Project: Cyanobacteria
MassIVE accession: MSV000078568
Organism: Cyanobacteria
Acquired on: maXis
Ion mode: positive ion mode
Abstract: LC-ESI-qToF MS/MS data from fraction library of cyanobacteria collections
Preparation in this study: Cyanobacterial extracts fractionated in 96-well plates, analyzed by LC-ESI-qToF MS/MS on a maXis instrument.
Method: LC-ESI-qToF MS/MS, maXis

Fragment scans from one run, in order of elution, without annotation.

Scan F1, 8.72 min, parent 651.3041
- Top, over 50%: 573.247; 574.256; 633.274
- High, 15 to 50%: 113.062; 193.163; 254.198; 259.069; 263.111; 267.916; 295.135; 313.205; 335.079; 336.275; 339.292; 341.201; 382.173; 436.343; 447.917; 449.265; 472.224; 486.217; 488.250; 503.208; 517.226; 518.218; 529.224; 559.244; 561.244; 564.270; 587.219; 601.243; 634.280; 635.282; 648.446; 649.378; 649.451

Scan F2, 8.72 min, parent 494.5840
- Top, over 50%: 116.997; 144.079; 185.022; 193.155; 214.123; 226.952; 227.193; 242.284; 249.090; 269.303; 283.136; 288.922; 298.371; 316.117; 328.215; 354.975; 362.925; 371.261; 373.208; 406.983; 408.252; 416.772; 420.233; 431.357; 451.331; 452.325; 474.305; 491.413; 492.366; 492.529
- High, 15 to 50%: 151.146; 356.916; 419.299; 450.300; 455.303

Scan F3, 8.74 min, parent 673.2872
- Top, over 50%: 523.211; 599.223; 627.224; 671.440
- High, 15 to 50%: 95.091; 105.070; 158.973; 200.960; 221.077; 237.120; 247.171; 249.156; 255.204; 256.073; 261.116; 289.145; 299.083; 312.209; 360.232; 361.238; 389.199; 486.331; 498.821; 542.313; 546.353; 547.334; 548.354; 551.200; 553.226; 613.238; 627.348; 628.240; 628.455; 629.324; 653.464; 655.249

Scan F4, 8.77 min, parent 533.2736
- Top, over 50%: 515.244; 516.245
- High, 15 to 50%: 95.050; 137.056; 155.034; 204.075; 233.123; 267.200; 379.210; 397.913; 423.294; 434.234; 447.240; 471.247; 477.285; 486.196; 487.244; 501.227; 505.217; 505.254; 524.792; 530.536; 531.366
- Mid, 4 to 15%: 212.144; 372.129; 429.206; 459.259; 474.237; 477.218; 478.529; 489.223; 504.232; 506.468; 516.360; 530.909; 531.315

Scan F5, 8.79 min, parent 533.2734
- Top, over 50%: 515.244
- High, 15 to 50%: 471.178; 471.248; 472.251; 474.242; 477.232; 499.220; 500.219; 501.221; 516.245; 517.258; 518.250; 531.371
- Mid, 4 to 15%: 119.082; 252.165; 253.139; 260.121; 263.063; 266.141; 292.083; 313.135; 358.185; 388.376; 397.734; 476.220; 477.302; 478.259; 478.533; 483.995; 486.205; 487.247; 490.232; 501.282; 530.515; 531.402; 531.437

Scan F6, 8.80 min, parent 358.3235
- Top, over 50%: 105.070; 122.095; 135.117; 137.137; 153.127; 303.304; 321.318
- High, 15 to 50%: 115.113; 123.100; 125.095; 125.137; 130.999; 140.115; 149.083; 149.137; 155.140; 171.137; 175.116; 181.159; 190.119; 200.140; 210.187; 223.207; 241.217; 242.235; 247.839; 248.259; 265.252; 275.217; 279.193; 295.200; 313.205; 322.323; 341.319; 342.312; 351.307

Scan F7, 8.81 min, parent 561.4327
- Top, over 50%: 291.193; 559.130; 559.385
- High, 15 to 50%: 155.118; 269.216; 293.210; 293.241; 301.203; 302.213; 526.316; 544.410
- Mid, 4 to 15%: 212.200; 246.203; 263.260; 265.807; 271.115; 288.927; 289.173; 289.779; 315.743; 320.773; 334.118; 396.861; 449.249; 474.498; 476.368; 480.477; 484.349; 525.836; 532.869; 545.391; 551.421; 554.693; 558.185; 558.343; 559.345

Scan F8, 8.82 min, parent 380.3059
- Top, over 50%: 161.131; 263.185; 281.231; 284.226; 295.192; 296.196; 313.206
- High, 15 to 50%: 91.075; 105.073; 107.087; 142.156; 145.946; 182.084; 189.135; 197.094; 203.027; 225.003; 231.131; 271.125; 274.174; 291.190; 295.347; 300.179; 301.207; 306.114; 313.914; 314.213; 321.315; 327.199; 333.169; 337.119; 337.309; 339.241; 365.251; 377.325; 378.223

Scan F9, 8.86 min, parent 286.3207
- Top, over 50%: 284.296
- High, 15 to 50%: 81.979; 95.953; 105.072; 111.082; 111.119; 124.082; 130.044; 139.064; 141.163; 151.945; 159.099; 202.149; 203.124; 209.147; 209.893; 220.939; 233.117; 235.166; 237.154; 249.015; 251.205; 254.122; 255.113; 258.132; 268.301; 284.166

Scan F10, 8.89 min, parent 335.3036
- Top, over 50%: 303.234
- High, 15 to 50%: 131.089; 135.117; 137.133; 139.986; 161.096; 161.129; 177.084; 185.088; 187.132; 191.142; 203.104; 207.217; 218.158; 221.128; 242.126; 242.284; 257.103; 277.148; 281.175; 286.149; 289.288; 290.901; 297.826; 298.183; 305.231; 305.853; 308.931; 310.104; 314.193; 314.764; 317.287; 332.317; 333.112; 333.238; 333.708

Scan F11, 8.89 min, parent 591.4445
- Top, over 50%: 291.197; 323.220
- High, 15 to 50%: 138.132; 181.100; 184.888; 207.131; 248.212; 288.923; 293.204; 303.876; 316.221; 324.219; 325.160; 325.231; 333.192; 385.183; 388.847; 395.349; 401.291; 408.185; 409.352; 438.321; 444.392; 458.284; 458.850; 482.154; 489.153; 489.325; 508.286; 513.385; 523.767; 525.883; 549.189; 559.329; 571.419; 576.449

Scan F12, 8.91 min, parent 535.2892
- Top, over 50%: 533.254
- High, 15 to 50%: 507.274
- Mid, 4 to 15%: 107.954; 141.121; 194.935; 220.936; 269.211; 319.058; 339.190; 341.179; 413.027; 420.197; 433.215; 434.208; 434.241; 435.253; 436.256; 447.220; 448.229; 462.977; 471.183; 471.255; 474.242; 485.189; 486.217; 500.212; 506.224; 507.227; 508.279; 515.244; 516.241; 516.297; 520.264; 532.350; 533.361; 533.391

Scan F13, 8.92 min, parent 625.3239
- Top, over 50%: 465.228; 549.282; 581.310; 607.293
- High, 15 to 50%: 161.101; 216.919; 223.130; 245.043; 245.953; 247.134; 269.179; 288.925; 306.180; 309.207; 314.182; 318.138; 325.187; 335.261; 405.186; 415.997; 438.259; 457.248; 469.095; 479.239; 492.252; 492.817; 503.251; 522.292; 550.290; 551.371; 553.287; 556.198; 582.314; 595.373; 595.437; 623.449

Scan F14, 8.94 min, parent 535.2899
- Top, over 50%: 435.254; 447.217; 507.274; 508.276
- High, 15 to 50%: 405.213; 433.199; 434.209; 434.250; 436.256; 448.224; 449.222; 463.285; 506.229; 515.240; 533.256; 533.364
- Mid, 4 to 15%: 155.107; 156.131; 266.219; 379.257; 406.217; 408.233; 421.236; 448.262; 449.259; 449.330; 458.215; 460.877; 461.233; 462.246; 477.238; 489.267; 492.249; 509.284; 532.375; 533.669

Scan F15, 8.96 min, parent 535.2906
- Top, over 50%: 447.219; 507.277; 508.279
- High, 15 to 50%: 122.102; 155.107; 251.203; 263.127; 318.248; 359.014; 361.692; 369.198; 373.312; 381.773; 433.203; 434.197; 434.246; 435.253; 436.259; 448.215; 450.267; 454.330; 463.234; 463.290; 469.177; 475.227; 477.229; 506.224; 508.029; 533.255; 533.387
- Mid, 4 to 15%: 243.072; 302.701; 332.963; 371.216; 439.513; 460.211

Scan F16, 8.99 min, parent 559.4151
- Top, over 50%: 288.918; 291.193; 292.193
- High, 15 to 50%: 110.977; 155.034; 177.113; 193.008; 219.193; 226.941; 232.103; 245.120; 270.211; 275.163; 277.174; 279.176; 317.222; 357.247; 367.200; 368.273; 377.198; 395.215; 395.328; 397.361; 412.218; 414.733; 487.248; 516.305; 517.188; 525.343; 529.461; 532.524; 535.905; 541.285; 542.494; 555.844; 557.263

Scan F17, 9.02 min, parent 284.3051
- Top, over 50%: 96.099; 102.094; 114.088; 127.944; 139.113; 172.167; 186.050; 205.202; 217.077; 231.149; 236.991; 237.145; 241.167; 251.192; 259.069; 265.220; 265.257; 266.904; 268.301; 281.785; 282.281

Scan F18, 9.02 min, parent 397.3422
- Top, over 50%: 306.128; 327.231
- High, 15 to 50%: 109.102; 111.083; 138.069; 143.085; 147.088; 173.133; 185.133; 186.006; 192.033; 205.188; 225.021; 225.128; 229.162; 249.184; 259.091; 266.118; 278.212; 280.137; 295.231; 300.272; 322.164; 325.204; 327.202; 341.160; 349.314; 351.023; 351.888; 354.284; 354.319; 380.428; 395.178; 395.311

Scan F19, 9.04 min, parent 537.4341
- Top, over 50%: 155.107; 269.214
- High, 15 to 50%: 141.125; 156.109; 223.202; 251.201; 270.214; 535.266
- Mid, 4 to 15%: 111.113; 113.098; 121.110; 142.146; 151.070; 153.095; 158.966; 172.132; 182.151; 193.047; 205.191; 215.179; 226.951; 233.195; 234.185; 239.086; 253.808; 286.266; 310.184; 329.096; 345.242; 365.304; 393.345; 419.226; 447.234; 463.298; 469.323; 508.275

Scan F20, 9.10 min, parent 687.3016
- Top, over 50%: 288.921; 332.291; 381.295; 382.298; 613.247; 614.244; 641.243; 683.453
- High, 15 to 50%: 150.133; 184.077; 226.956; 246.966; 259.169; 269.218; 271.207; 273.259; 274.181; 278.977; 351.184; 357.255; 364.240; 468.268; 474.364; 481.398; 510.256; 551.193; 585.297; 597.259; 603.256; 639.400; 667.360; 668.389; 683.669; 684.303; 684.412; 685.426

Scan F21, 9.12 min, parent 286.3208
- Top, over 50%: 284.295
- Mid, 4 to 15%: 127.154; 199.872; 220.936
- Low, up to 4%: 102.091; 130.122; 132.097; 145.103; 155.178; 167.112; 174.012; 188.179; 189.048; 195.165; 211.126; 218.025; 232.091; 236.165; 240.229; 255.084; 274.112

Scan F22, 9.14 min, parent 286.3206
- Top, over 50%: 284.294
- Mid, 4 to 15%: 65.009; 123.113; 127.147; 130.128; 142.136; 144.105; 144.959; 146.112; 149.134; 169.121; 193.080; 207.042; 220.937; 222.152; 223.900; 225.191; 227.181; 238.953; 253.104; 262.172; 271.161; 284.222
- Low, up to 4%: 177.897; 219.090; 229.214

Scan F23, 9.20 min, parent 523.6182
- Top, over 50%: 113.092; 168.081; 215.158; 226.160; 268.044; 270.313; 299.311; 356.286; 364.286; 387.385; 483.956; 490.466; 504.331; 504.514; 506.456; 521.353; 521.600
- High, 15 to 50%: 207.097; 243.153; 300.214; 347.183; 415.409; 476.338; 485.358; 488.449; 488.537; 520.253; 520.373; 522.017

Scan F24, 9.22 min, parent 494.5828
- Top, over 50%: 109.102; 121.104; 148.991; 158.966; 159.117; 184.888; 193.120; 226.964; 242.281; 268.181; 270.310; 276.136; 284.170; 288.922; 321.173; 336.313; 342.184; 345.195; 354.815; 357.113; 403.259; 405.348; 423.328; 424.205; 425.871; 428.305; 435.323; 443.310; 445.379; 471.335; 479.340; 492.547; 492.739

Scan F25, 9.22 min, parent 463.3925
- Top, over 50%: 177.092; 445.371; 461.359
- High, 15 to 50%: 111.077; 139.078; 147.120; 149.091; 153.127; 168.062; 180.070; 185.037; 185.077; 211.132; 212.110; 243.932; 261.162; 263.254; 277.218; 289.305; 307.300; 308.187; 320.229; 335.229; 339.279; 354.305; 386.368; 389.362; 404.359; 405.276; 421.349; 446.373; 447.336; 447.386; 460.272; 461.226; 461.797

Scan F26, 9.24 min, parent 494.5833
- Top, over 50%: 158.014; 166.128; 169.016; 226.952; 227.963; 242.281; 243.286; 269.107; 270.315; 271.318; 279.898; 288.923; 292.223; 303.121; 356.895; 382.298; 401.215; 424.903; 427.041; 428.317; 437.305; 442.200; 447.733; 451.277; 453.330; 459.840; 491.864; 492.319; 492.550
- High, 15 to 50%: 290.919; 362.924; 454.350; 455.124; 460.293; 485.350; 491.384

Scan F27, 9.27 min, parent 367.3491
- Top, over 50%: 96.093; 105.074; 131.087; 145.104; 147.117; 157.100; 173.133; 227.182; 255.209; 261.260; 365.322
- High, 15 to 50%: 109.100; 129.068; 135.120; 137.128; 139.151; 141.959; 143.082; 144.094; 150.030; 159.119; 166.167; 179.171; 184.028; 193.191; 206.096; 241.207; 256.260; 262.260; 273.259; 277.242; 299.290; 302.179; 309.172; 326.203; 352.341

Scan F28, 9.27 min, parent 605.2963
- Top, over 50%: 531.229; 533.252; 533.299; 603.414
- High, 15 to 50%: 129.000; 155.081; 199.099; 211.097; 215.106; 233.090; 265.136; 281.191; 291.101; 295.861; 298.241; 334.209; 336.934; 360.180; 410.258; 435.338; 449.182; 473.241; 498.897; 503.212; 505.381; 506.379; 532.237; 534.256; 559.234; 570.358; 577.287; 584.484; 590.465; 601.410; 602.392; 602.429

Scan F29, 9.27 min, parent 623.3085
- Top, over 50%: 545.254; 546.255
- High, 15 to 50%: 119.088; 151.114; 223.121; 226.948; 243.078; 263.082; 289.152; 305.067; 317.205; 328.197; 353.126; 383.111; 422.249; 448.272; 476.250; 477.211; 478.232; 482.337; 486.213; 486.463; 499.235; 503.242; 513.231; 531.229; 547.237; 548.238; 563.308; 573.251; 574.244; 594.272; 603.495; 605.277; 606.281; 621.375

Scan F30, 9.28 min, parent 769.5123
- Top, over 50%: 226.952; 343.184; 362.920
- High, 15 to 50%: 150.076; 161.018; 184.070; 225.033; 267.119; 303.190; 327.304; 332.835; 351.240; 359.221; 387.246; 407.312; 457.231; 473.306; 487.315; 488.343; 500.877; 516.356; 523.607; 524.286; 545.754; 597.235; 636.122; 636.368; 640.386; 641.403; 667.416; 678.044; 732.500; 750.393; 767.211; 767.437; 767.495
